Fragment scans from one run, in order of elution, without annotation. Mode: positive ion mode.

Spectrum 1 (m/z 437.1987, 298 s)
{107.0908, 8}
{110.0718, 7}
{125.0591, 9}
{133.1040, 9}
{153.0463, 7}
{166.0392, 8}
{167.1066, 7}
{180.1425, 8}
{186.0581, 8}
{209.1036, 9}
{218.9808, 8}
{238.8963, 7}
{278.1483, 7}
{279.2203, 8}
{289.1371, 8}
{313.0323, 8}
{315.1993, 9}
{335.0426, 8}
{342.8939, 7}
{347.0407, 7}
{351.2236, 7}
{355.0868, 7}
{372.2070, 8}
{375.0931, 8}
{411.1461, 7}
{419.2463, 7}
{435.2684, 13}
{437.1924, 100}

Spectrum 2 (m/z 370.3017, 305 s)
{117.0563, 8}
{118.0068, 11}
{125.0992, 10}
{144.1052, 8}
{151.1510, 8}
{174.1467, 8}
{175.1319, 10}
{182.7939, 8}
{184.0703, 8}
{184.1203, 10}
{237.0408, 8}
{254.2466, 100}
{268.1630, 11}
{281.2138, 8}
{312.2308, 9}
{315.1888, 11}
{325.1457, 8}
{327.3074, 13}
{340.2007, 9}
{368.2668, 11}
{368.3470, 8}

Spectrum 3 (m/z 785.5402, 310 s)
{95.0886, 1}
{119.0828, 1}
{131.0819, 2}
{135.0863, 1}
{155.1145, 1}
{211.2068, 3}
{268.1501, 2}
{268.2634, 100}
{269.2670, 19}
{270.2715, 2}
{303.1812, 2}
{347.7228, 2}
{359.7515, 1}
{370.3004, 2}
{371.3276, 97}
{372.2430, 1}
{372.3312, 22}
{373.3357, 2}
{374.2291, 2}
{374.3297, 1}
{415.2169, 3}
{432.2338, 2}
{434.1746, 2}
{437.1962, 2}
{438.2028, 3}
{503.3790, 1}
{753.9218, 1}
{783.3876, 2}

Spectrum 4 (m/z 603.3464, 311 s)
{107.0866, 4}
{109.0667, 4}
{117.0714, 4}
{124.0784, 4}
{125.0956, 7}
{135.0739, 5}
{153.0912, 11}
{171.1005, 4}
{227.1272, 41}
{228.1321, 5}
{233.1451, 4}
{245.1371, 9}
{331.1855, 4}
{365.2210, 4}
{396.2294, 4}
{397.2220, 50}
{398.2194, 18}
{415.2338, 100}
{416.2377, 23}
{417.2378, 8}
{500.0656, 4}
{549.2994, 4}
{550.3118, 5}
{567.3185, 31}
{568.3177, 18}
{585.3281, 45}
{586.3250, 11}
{601.3635, 5}

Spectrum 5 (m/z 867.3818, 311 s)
{104.0594, 4}
{227.1187, 5}
{241.0121, 5}
{259.1085, 4}
{291.0809, 4}
{297.1087, 4}
{336.2228, 4}
{356.2117, 4}
{406.1728, 4}
{409.2157, 5}
{434.1868, 4}
{437.1883, 8}
{449.2445, 4}
{453.1686, 100}
{453.3151, 5}
{454.1710, 35}
{455.1675, 24}
{456.1614, 7}
{460.4818, 5}
{474.0792, 4}
{498.2488, 4}
{500.1901, 4}
{587.3532, 3}
{589.3107, 4}
{691.4045, 6}
{865.4574, 3}

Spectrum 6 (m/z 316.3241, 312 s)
{149.0586, 17}
{152.0126, 6}
{191.9453, 5}
{218.1049, 7}
{219.2162, 5}
{269.1340, 6}
{291.1079, 6}
{316.3209, 100}

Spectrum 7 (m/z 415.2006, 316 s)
{91.0548, 5}
{99.9811, 5}
{107.0858, 12}
{119.0856, 100}
{120.0890, 23}
{129.0502, 5}
{135.0780, 16}
{146.0088, 5}
{159.9653, 6}
{208.1417, 5}
{224.1329, 5}
{229.1070, 6}
{235.1023, 5}
{241.1386, 5}
{243.1682, 6}
{279.1074, 5}
{281.1071, 5}
{281.1398, 22}
{284.0381, 6}
{295.1210, 10}
{313.2082, 5}
{322.6838, 6}
{379.3058, 7}
{397.1998, 9}
{401.2234, 5}
{406.2007, 5}
{413.0658, 5}
{413.1745, 6}

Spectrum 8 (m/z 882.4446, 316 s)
{111.0424, 13}
{149.0927, 8}
{152.0641, 8}
{154.9114, 10}
{155.0701, 42}
{155.0946, 8}
{156.0735, 15}
{170.9943, 10}
{173.0815, 18}
{199.0447, 11}
{199.0980, 8}
{217.1091, 18}
{231.1488, 9}
{253.1085, 9}
{315.1288, 8}
{413.1907, 12}
{471.1789, 9}
{483.2133, 10}
{501.3066, 10}
{507.5400, 9}
{671.2977, 8}
{681.4088, 9}
{743.3193, 9}
{747.2380, 9}
{865.4056, 41}
{866.4122, 23}
{867.4197, 17}
{882.4316, 100}

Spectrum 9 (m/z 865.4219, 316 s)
{101.0594, 11}
{111.0426, 46}
{127.0784, 14}
{137.0226, 12}
{137.0551, 11}
{151.0728, 11}
{155.0705, 100}
{156.0766, 17}
{173.0813, 11}
{192.0638, 9}
{199.0975, 13}
{217.1143, 16}
{231.1428, 9}
{233.1178, 9}
{287.2167, 12}
{377.2371, 13}
{401.8648, 12}
{414.0681, 13}
{418.9167, 10}
{436.2522, 11}
{451.2196, 10}
{453.1655, 32}
{473.2506, 10}
{489.2411, 10}
{711.6987, 10}
{734.4348, 11}
{777.3445, 10}
{821.3942, 13}

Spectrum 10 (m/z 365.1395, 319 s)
{101.9488, 7}
{103.0196, 7}
{121.0367, 6}
{149.0539, 6}
{185.1157, 6}
{243.0955, 10}
{275.1850, 4}
{276.2088, 6}
{283.1376, 8}
{298.9725, 7}
{311.2516, 6}
{363.2159, 6}
{365.1370, 100}

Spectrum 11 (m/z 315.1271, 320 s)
{91.0513, 3}
{105.0342, 25}
{106.0338, 5}
{133.0994, 3}
{149.0590, 100}
{149.0845, 3}
{150.0639, 16}
{163.0833, 3}
{177.0975, 5}
{181.1633, 3}
{183.1382, 2}
{193.0487, 3}
{207.1733, 3}
{215.1321, 3}
{225.1818, 4}
{230.0951, 3}
{261.2237, 2}
{277.2123, 3}
{278.2188, 3}
{279.2284, 5}
{281.2536, 3}
{292.1774, 4}
{296.2462, 2}
{296.2924, 2}
{299.2558, 3}
{313.2841, 4}

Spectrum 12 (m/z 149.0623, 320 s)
{105.0339, 50}
{106.0376, 5}
{107.0373, 1}
{130.0074, 2}
{149.0599, 100}

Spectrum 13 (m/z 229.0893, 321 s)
{77.0541, 6}
{105.0330, 20}
{106.0393, 6}
{108.0186, 5}
{149.0635, 5}
{151.0381, 34}
{152.0428, 10}
{161.9959, 4}
{163.9385, 4}
{181.0001, 4}
{184.1053, 6}
{186.9582, 5}
{197.0163, 6}
{205.9732, 5}
{210.1601, 4}
{227.0563, 4}
{227.1252, 5}
{229.0856, 100}

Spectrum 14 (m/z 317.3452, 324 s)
{105.0324, 25}
{106.0350, 3}
{117.0713, 3}
{125.1036, 3}
{131.8546, 5}
{135.1162, 4}
{149.0598, 100}
{150.0619, 20}
{151.0621, 8}
{158.9610, 3}
{159.9680, 4}
{162.0541, 3}
{167.1785, 4}
{178.1494, 5}
{192.1024, 3}
{205.1636, 4}
{211.9305, 3}
{214.1708, 3}
{221.1781, 4}
{238.0949, 3}
{247.0839, 4}
{255.9403, 3}
{260.1207, 5}
{263.0823, 3}
{274.1539, 3}
{279.2336, 5}
{281.1771, 3}
{283.2545, 3}

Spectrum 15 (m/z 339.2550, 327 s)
{100.9316, 6}
{111.0439, 6}
{127.9932, 7}
{132.9458, 6}
{159.9704, 8}
{160.9677, 6}
{177.9850, 8}
{207.0904, 7}
{207.9725, 6}
{223.1006, 6}
{230.0922, 8}
{231.1156, 6}
{235.1652, 6}
{237.1235, 7}
{237.2215, 7}
{247.1260, 13}
{276.0567, 7}
{287.2538, 6}
{305.2339, 6}
{321.1714, 6}
{322.2127, 6}
{324.2429, 7}
{337.1044, 100}
{337.2399, 6}
{339.2508, 30}

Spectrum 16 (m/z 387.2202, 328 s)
{93.0715, 7}
{105.0861, 8}
{107.0497, 8}
{117.0671, 7}
{130.0709, 7}
{135.0778, 5}
{143.1070, 10}
{145.0650, 6}
{147.0773, 12}
{173.0959, 21}
{189.0450, 8}
{191.1061, 100}
{192.1088, 24}
{200.0446, 9}
{227.1284, 7}
{237.1481, 33}
{238.1524, 10}
{241.1357, 7}
{253.1204, 6}
{253.1618, 7}
{292.8236, 8}
{299.1135, 6}
{356.9289, 6}
{360.2381, 7}
{369.2160, 6}
{372.2494, 7}
{385.2164, 6}
{385.2501, 6}

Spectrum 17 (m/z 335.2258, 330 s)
{106.0378, 10}
{133.0926, 13}
{149.0590, 26}
{150.0612, 23}
{183.1328, 12}
{184.0487, 13}
{201.1229, 13}
{291.2030, 13}
{298.0176, 16}
{299.2166, 17}
{300.0563, 14}
{301.2439, 13}
{317.2241, 27}
{319.1437, 13}
{333.0695, 14}
{333.1675, 16}
{335.2221, 100}

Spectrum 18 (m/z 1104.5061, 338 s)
{104.1243, 3}
{111.0460, 3}
{285.0711, 2}
{363.0586, 3}
{389.1811, 3}
{433.2304, 2}
{435.2605, 3}
{440.8864, 3}
{478.2484, 2}
{583.0773, 3}
{599.9230, 3}
{669.7717, 3}
{671.2994, 4}
{732.6151, 2}
{754.4020, 2}
{800.3914, 2}
{848.6987, 4}
{913.0227, 2}
{928.3210, 3}
{980.4741, 3}
{1045.1356, 2}
{1100.5294, 2}
{1101.5485, 3}
{1102.5210, 3}
{1104.4905, 100}

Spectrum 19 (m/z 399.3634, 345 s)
{99.0272, 5}
{109.0999, 7}
{171.1035, 6}
{173.0896, 6}
{182.1655, 5}
{191.1062, 6}
{208.0642, 5}
{267.1157, 6}
{277.2174, 6}
{296.2951, 100}
{297.2998, 18}
{298.3042, 5}
{324.2035, 5}
{355.1618, 5}
{379.3174, 7}
{397.2748, 6}
{397.3399, 7}
{399.3576, 14}

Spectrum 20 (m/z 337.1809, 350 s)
{121.0170, 49}
{137.0924, 51}
{191.0154, 47}
{273.1902, 56}
{291.1825, 47}
{316.1742, 47}
{317.1790, 49}
{335.2179, 100}

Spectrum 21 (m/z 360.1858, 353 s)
{93.0695, 3}
{105.0328, 29}
{105.0707, 3}
{106.0375, 5}
{119.0891, 3}
{163.0754, 100}
{164.0803, 17}
{165.0828, 3}
{191.1061, 3}
{194.9316, 3}
{196.1131, 4}
{207.0702, 3}
{253.1236, 3}
{313.1553, 3}
{317.1747, 2}
{318.0435, 3}
{318.2082, 2}
{325.2315, 3}
{327.2713, 4}
{330.0646, 3}
{351.1453, 3}
{357.2672, 3}

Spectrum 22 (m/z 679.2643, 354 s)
{105.0321, 7}
{166.0878, 7}
{173.0883, 7}
{173.1327, 6}
{203.0220, 6}
{227.1297, 6}
{237.1387, 6}
{243.1278, 6}
{247.1745, 6}
{271.1632, 7}
{290.2570, 6}
{312.1324, 6}
{332.1411, 6}
{335.2099, 6}
{336.2007, 6}
{337.1049, 100}
{337.1720, 10}
{338.1064, 7}
{339.1146, 12}
{365.1350, 52}
{366.1386, 19}
{368.1446, 6}
{382.1609, 6}
{385.7449, 6}
{488.3355, 6}
{496.1871, 6}
{498.1510, 6}
{520.2674, 6}

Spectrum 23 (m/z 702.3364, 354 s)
{105.0329, 9}
{106.0359, 3}
{117.0907, 3}
{159.0789, 3}
{163.0754, 28}
{164.0779, 4}
{165.0788, 3}
{190.1015, 3}
{283.0939, 2}
{308.9722, 2}
{331.2034, 3}
{341.2318, 3}
{341.6580, 3}
{343.1541, 13}
{344.1618, 3}
{360.1763, 2}
{363.2410, 2}
{365.1368, 100}
{366.1506, 2}
{377.2061, 3}
{385.2710, 3}
{443.0804, 3}
{499.3231, 2}
{507.3518, 2}
{511.2912, 4}
{521.2156, 2}
{597.3834, 3}
{600.6679, 3}

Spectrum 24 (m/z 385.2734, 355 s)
{138.0896, 52}
{139.0759, 10}
{139.0970, 10}
{139.1157, 11}
{160.9450, 9}
{173.0491, 9}
{196.0949, 100}
{197.0986, 14}
{298.1205, 9}
{300.1906, 9}
{341.2173, 10}
{341.3863, 10}
{346.9001, 9}
{351.0821, 9}

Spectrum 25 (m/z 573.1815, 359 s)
{105.0311, 5}
{105.0718, 5}
{149.0615, 5}
{175.1477, 5}
{183.1436, 4}
{216.0225, 4}
{227.1043, 5}
{246.1380, 4}
{266.1483, 4}
{290.1184, 4}
{291.1996, 5}
{385.2065, 4}
{397.0015, 4}
{408.0341, 4}
{419.1529, 5}
{420.6643, 4}
{537.3318, 3}
{538.9758, 5}
{571.3320, 4}
{573.1730, 100}

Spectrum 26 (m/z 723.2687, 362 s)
{105.0330, 5}
{108.0868, 5}
{109.0625, 5}
{114.0642, 5}
{138.9375, 4}
{160.9878, 4}
{163.0807, 6}
{168.1155, 6}
{205.1607, 5}
{242.1213, 6}
{293.1773, 5}
{293.2147, 5}
{301.1212, 4}
{307.1610, 6}
{333.1237, 4}
{365.1412, 6}
{366.1370, 4}
{366.1712, 4}
{375.0930, 5}
{381.1106, 100}
{382.0675, 5}
{382.1146, 42}
{383.1164, 12}
{427.1038, 5}
{435.2021, 5}
{553.7202, 6}
{659.3058, 5}
{661.4465, 5}

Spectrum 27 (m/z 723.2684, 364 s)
{105.0331, 12}
{159.1191, 7}
{160.9854, 7}
{196.0047, 7}
{198.0922, 7}
{199.1261, 6}
{201.1202, 7}
{243.0071, 6}
{306.0578, 7}
{365.1347, 19}
{379.1552, 5}
{381.1096, 100}
{382.1118, 34}
{383.1211, 14}
{384.1129, 8}
{399.2469, 6}
{404.2359, 6}
{427.1249, 6}
{445.1212, 6}
{539.9825, 9}
{553.7628, 6}
{569.3569, 6}
{633.1581, 6}
{721.4534, 6}

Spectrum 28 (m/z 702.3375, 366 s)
{105.0338, 24}
{106.0364, 3}
{163.0755, 63}
{164.0793, 9}
{343.1544, 34}
{344.1599, 10}
{360.1825, 6}
{365.1362, 100}

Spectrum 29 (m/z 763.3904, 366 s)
{146.9796, 4}
{163.0758, 5}
{221.0592, 9}
{222.0692, 5}
{236.0533, 5}
{321.1429, 17}
{365.1388, 21}
{366.1348, 12}
{381.0776, 5}
{417.0757, 6}
{418.0867, 5}
{419.1916, 6}
{420.1916, 6}
{421.2320, 100}
{422.2352, 17}
{423.0972, 12}
{423.2348, 17}
{435.0976, 4}
{436.0904, 4}
{437.0887, 4}
{442.3196, 5}
{445.1213, 4}
{496.8699, 5}
{590.1994, 5}
{623.2768, 4}
{754.9757, 4}
{759.2232, 4}
{760.1578, 4}

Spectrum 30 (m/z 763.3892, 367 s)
{171.0984, 5}
{185.1374, 5}
{221.0545, 4}
{222.0573, 5}
{281.1840, 5}
{321.0861, 7}
{321.1431, 16}
{355.2069, 5}
{365.1373, 24}
{366.1463, 9}
{385.1090, 5}
{400.2526, 5}
{414.1573, 5}
{421.0601, 5}
{421.2315, 100}
{421.3865, 5}
{421.4600, 5}
{422.2378, 26}
{423.2537, 8}
{429.9305, 5}
{435.0988, 4}
{451.6888, 8}
{454.1555, 5}
{464.4924, 6}
{530.3563, 5}
{720.9952, 5}
{743.8998, 5}
{760.3386, 5}

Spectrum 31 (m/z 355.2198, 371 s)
{107.0701, 100}
{108.0735, 8}
{123.0132, 8}
{179.1060, 11}
{187.0248, 26}
{204.1738, 9}
{275.2567, 8}
{313.3045, 9}
{331.3054, 10}
{337.2661, 9}
{339.2040, 8}
{353.1505, 15}
{353.2345, 5}

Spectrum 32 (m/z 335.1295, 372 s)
{91.0513, 10}
{149.0553, 8}
{153.0907, 11}
{218.9397, 12}
{232.0656, 10}
{256.8987, 10}
{288.9579, 10}
{295.1599, 7}
{333.2110, 10}
{335.1267, 100}

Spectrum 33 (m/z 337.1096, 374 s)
{107.9815, 7}
{114.1047, 5}
{145.1022, 7}
{167.0374, 7}
{198.9999, 5}
{209.0521, 6}
{257.1060, 5}
{257.1313, 5}
{273.1311, 5}
{275.1591, 5}
{275.2053, 7}
{275.2416, 6}
{287.1057, 5}
{291.1176, 5}
{295.1656, 6}
{298.1674, 5}
{309.1263, 6}
{309.1508, 7}
{311.1417, 8}
{314.1420, 5}
{315.1396, 7}
{316.1758, 8}
{320.1926, 5}
{322.2486, 5}
{333.1496, 5}
{335.1258, 9}
{335.2202, 9}
{337.1060, 100}

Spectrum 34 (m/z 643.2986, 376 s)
{109.0667, 8}
{112.9713, 7}
{113.1340, 10}
{124.0762, 7}
{143.1117, 10}
{147.1160, 10}
{149.0296, 8}
{155.0674, 7}
{199.1232, 9}
{215.1613, 7}
{235.1499, 14}
{248.2071, 7}
{253.9215, 9}
{260.9198, 8}
{297.0573, 9}
{315.1851, 6}
{360.1059, 7}
{365.1360, 100}
{366.1390, 20}
{381.1938, 6}
{388.2207, 6}
{435.3143, 7}
{453.2110, 9}
{549.3782, 6}
{582.0070, 8}
{582.3044, 7}
{607.4075, 8}
{625.4722, 7}

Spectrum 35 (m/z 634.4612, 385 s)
{105.0718, 9}
{107.9629, 8}
{127.1153, 9}
{133.0886, 9}
{175.0965, 10}
{191.1008, 8}
{232.1354, 9}
{238.1564, 10}
{274.2397, 9}
{289.8239, 8}
{291.2301, 19}
{310.2283, 9}
{311.2060, 8}
{322.8448, 9}
{325.2282, 8}
{335.2619, 9}
{337.1050, 8}
{367.2033, 9}
{459.2796, 8}
{485.3398, 8}
{534.3563, 9}
{565.3223, 11}
{572.2924, 8}
{573.3916, 10}
{578.2387, 8}
{617.4244, 22}
{618.4305, 15}
{634.4550, 100}

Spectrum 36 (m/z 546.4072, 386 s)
{91.0571, 9}
{125.1304, 8}
{133.0898, 23}
{158.0726, 8}
{177.1135, 38}
{178.9918, 9}
{209.1169, 16}
{235.1257, 9}
{245.1576, 8}
{246.9779, 10}
{252.1254, 9}
{271.9760, 9}
{279.1574, 9}
{291.2307, 14}
{305.1473, 9}
{335.2652, 15}
{375.9989, 9}
{379.2811, 10}
{403.2311, 46}
{404.2348, 12}
{430.7678, 9}
{450.7978, 11}
{466.1240, 9}
{485.1429, 10}
{489.8970, 10}
{508.4949, 9}
{529.3730, 100}
{530.3763, 60}

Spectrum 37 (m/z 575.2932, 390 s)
{99.0806, 51}
{99.9573, 45}
{101.0615, 40}
{103.0741, 49}
{111.9761, 40}
{112.9650, 40}
{133.0880, 45}
{142.9375, 64}
{163.0764, 47}
{168.0770, 51}
{175.9987, 40}
{188.0977, 43}
{193.0452, 66}
{200.9792, 41}
{239.0842, 51}
{259.1651, 41}
{265.0992, 45}
{266.1192, 41}
{271.1642, 59}
{275.1992, 49}
{404.2759, 45}
{455.3286, 100}
{456.3359, 53}
{471.3322, 45}
{494.3070, 96}
{495.3204, 59}
{565.3885, 45}
{573.4033, 62}

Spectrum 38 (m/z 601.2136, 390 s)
{105.0322, 43}
{150.0629, 38}
{210.1199, 31}
{217.0435, 31}
{222.0692, 31}
{233.0724, 33}
{283.1667, 26}
{285.1585, 34}
{310.1232, 33}
{328.2182, 33}
{345.0254, 34}
{365.2667, 31}
{371.2200, 34}
{381.0983, 30}
{415.2527, 31}
{427.3250, 38}
{443.3362, 31}
{473.3410, 100}
{474.3463, 57}
{502.8260, 38}
{518.3724, 33}
{519.8598, 39}
{524.4619, 33}
{563.8578, 39}
{585.3263, 31}
{585.3716, 26}
{596.3948, 41}
{597.4665, 31}

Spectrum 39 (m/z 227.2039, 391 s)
{93.0691, 14}
{95.0842, 14}
{97.0649, 21}
{97.1003, 10}
{101.0607, 9}
{107.0858, 13}
{109.1021, 22}
{110.1019, 9}
{111.0812, 34}
{111.1167, 19}
{121.1022, 32}
{125.0974, 22}
{125.1350, 16}
{135.1168, 80}
{136.1196, 12}
{137.1327, 12}
{139.1120, 22}
{149.1318, 26}
{151.1500, 10}
{153.1261, 27}
{157.1175, 9}
{167.1795, 15}
{181.9475, 10}
{185.0535, 9}
{191.1793, 100}
{192.1827, 19}
{209.1909, 49}
{225.1044, 11}

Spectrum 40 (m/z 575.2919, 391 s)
{105.0331, 3}
{109.9843, 3}
{131.0076, 4}
{142.9375, 7}
{163.0777, 3}
{168.1079, 3}
{177.1108, 3}
{193.0461, 2}
{221.0794, 4}
{239.0870, 3}
{266.1474, 4}
{271.1658, 6}
{280.1019, 3}
{283.1560, 7}
{337.1093, 3}
{365.2211, 3}
{455.3323, 6}
{456.3418, 5}
{471.3228, 3}
{491.3395, 7}
{492.3372, 5}
{493.3175, 3}
{494.3056, 6}
{495.3254, 4}
{572.8538, 3}
{573.2828, 3}
{573.3976, 3}
{575.2851, 100}

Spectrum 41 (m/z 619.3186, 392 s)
{117.0693, 7}
{128.0494, 7}
{133.0880, 7}
{142.9372, 5}
{195.0659, 9}
{199.0955, 7}
{221.0779, 5}
{221.1441, 9}
{231.1882, 7}
{235.2018, 6}
{239.0911, 6}
{243.1179, 6}
{281.1039, 9}
{287.1494, 6}
{311.1393, 6}
{342.1913, 6}
{375.2550, 7}
{411.2976, 7}
{427.3167, 6}
{471.3216, 8}
{499.3593, 27}
{515.3405, 5}
{569.8124, 6}
{599.4638, 6}
{614.8080, 8}
{616.8972, 7}
{617.4960, 9}
{619.3110, 100}

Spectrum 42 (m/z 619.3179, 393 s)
{101.0614, 23}
{107.0887, 28}
{111.0774, 24}
{115.0815, 24}
{131.0727, 35}
{153.0980, 28}
{179.0927, 23}
{195.0622, 24}
{221.1368, 24}
{232.1292, 23}
{253.1522, 26}
{275.1964, 28}
{283.1110, 34}
{292.9562, 24}
{301.2180, 23}
{337.1067, 35}
{347.0889, 28}
{359.2010, 23}
{363.2706, 23}
{407.2674, 23}
{427.3001, 23}
{471.3344, 30}
{499.3599, 100}
{524.9990, 26}
{558.8315, 27}
{595.8199, 24}
{599.4671, 29}
{608.4455, 24}

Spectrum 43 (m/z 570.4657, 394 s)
{133.0931, 36}
{145.0998, 29}
{178.1097, 31}
{179.1753, 28}
{183.2109, 26}
{186.9434, 29}
{221.1377, 31}
{258.1366, 29}
{283.2213, 28}
{315.1819, 26}
{315.2948, 29}
{327.2017, 26}
{329.0327, 28}
{343.1813, 26}
{353.2126, 31}
{365.2211, 26}
{377.3222, 31}
{433.2263, 26}
{436.8008, 32}
{457.1134, 28}
{465.3730, 29}
{491.1209, 28}
{519.3114, 28}
{537.4584, 28}
{537.9977, 32}
{539.4948, 31}
{553.4299, 100}
{563.1404, 29}

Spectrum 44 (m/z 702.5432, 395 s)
{117.0672, 7}
{133.0853, 20}
{139.1511, 8}
{177.1149, 8}
{183.2110, 7}
{190.1155, 7}
{251.0786, 7}
{252.1792, 8}
{262.1548, 7}
{265.1681, 7}
{269.3301, 8}
{271.2643, 8}
{283.1211, 8}
{309.1845, 8}
{311.1852, 7}
{338.1069, 8}
{411.8425, 7}
{441.9185, 8}
{450.7136, 8}
{503.2966, 7}
{556.7240, 8}
{587.4207, 7}
{605.4238, 82}
{606.4324, 32}
{610.2964, 7}
{685.5098, 15}
{686.5162, 22}
{702.5356, 100}

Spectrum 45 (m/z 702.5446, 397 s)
{95.0498, 10}
{133.0895, 7}
{147.0896, 8}
{148.1282, 9}
{177.1112, 8}
{228.2384, 8}
{229.0699, 8}
{232.0326, 8}
{233.0937, 9}
{239.0902, 10}
{265.1587, 11}
{277.1023, 10}
{289.1915, 8}
{315.2950, 9}
{365.1301, 8}
{385.1794, 8}
{398.2229, 9}
{445.8349, 9}
{475.9646, 9}
{538.8101, 10}
{583.0490, 8}
{587.4098, 19}
{605.4235, 91}
{606.4230, 24}
{674.8035, 9}
{685.5061, 27}
{686.5154, 7}
{702.5388, 100}

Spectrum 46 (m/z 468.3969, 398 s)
{133.0868, 16}
{135.0862, 8}
{135.1024, 7}
{143.1045, 13}
{175.0924, 8}
{177.1123, 26}
{178.1123, 7}
{199.1260, 9}
{201.1172, 8}
{221.1419, 16}
{257.2496, 28}
{267.1676, 9}
{283.1746, 30}
{284.1797, 11}
{301.2730, 30}
{318.1961, 7}
{328.2144, 8}
{362.7173, 7}
{363.2251, 8}
{371.2717, 8}
{373.2203, 7}
{427.1474, 8}
{438.2519, 7}
{451.3638, 100}
{452.3654, 32}
{453.3649, 10}
{461.8307, 16}
{462.3397, 7}

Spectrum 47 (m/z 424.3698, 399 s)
{97.1037, 6}
{133.0859, 57}
{151.0995, 6}
{155.0996, 8}
{169.1955, 6}
{170.2023, 7}
{170.9684, 6}
{177.1114, 21}
{213.2220, 9}
{221.1371, 11}
{228.0449, 6}
{239.1504, 19}
{240.1419, 13}
{257.2489, 22}
{271.1568, 7}
{285.1651, 7}
{293.9746, 6}
{301.2721, 11}
{308.1374, 6}
{318.1961, 16}
{319.2852, 6}
{326.2759, 6}
{341.2724, 6}
{363.1986, 9}
{400.1848, 6}
{407.3365, 100}
{408.3421, 31}
{409.3455, 8}

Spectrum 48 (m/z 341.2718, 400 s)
{105.0344, 52}
{126.9449, 30}
{163.0750, 100}
{244.9634, 36}
{265.2571, 36}
{317.9479, 29}
{318.8774, 32}
{339.2172, 33}

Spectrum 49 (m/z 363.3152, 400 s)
{127.1416, 31}
{133.0849, 100}
{163.0729, 23}
{177.1107, 35}
{195.1213, 59}
{243.0919, 23}
{249.9014, 27}
{317.1225, 27}
{342.2317, 26}
{361.2175, 27}
{363.3154, 38}

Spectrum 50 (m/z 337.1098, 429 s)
{97.9656, 44}
{105.0331, 47}
{275.9840, 49}
{277.2144, 37}
{293.1246, 35}
{311.1883, 100}
{335.1344, 30}
{335.2302, 51}

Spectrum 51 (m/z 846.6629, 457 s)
{115.1081, 32}
{117.0903, 35}
{173.1530, 78}
{174.1581, 35}
{175.1305, 29}
{231.1957, 77}
{233.1693, 28}
{260.9324, 32}
{289.2362, 100}
{295.1924, 43}
{302.2226, 32}
{307.2689, 39}
{313.1956, 54}
{319.2855, 39}
{331.2115, 39}
{367.2714, 35}
{371.0913, 32}
{374.3385, 30}
{405.3033, 55}
{450.2273, 32}
{551.4380, 35}
{598.4525, 30}
{721.5280, 35}
{722.5402, 32}
{829.6183, 84}
{830.6406, 41}
{831.6494, 45}
{832.6439, 30}

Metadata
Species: Homo sapiens
MS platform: maXis
Sample: material: skin swab
Title: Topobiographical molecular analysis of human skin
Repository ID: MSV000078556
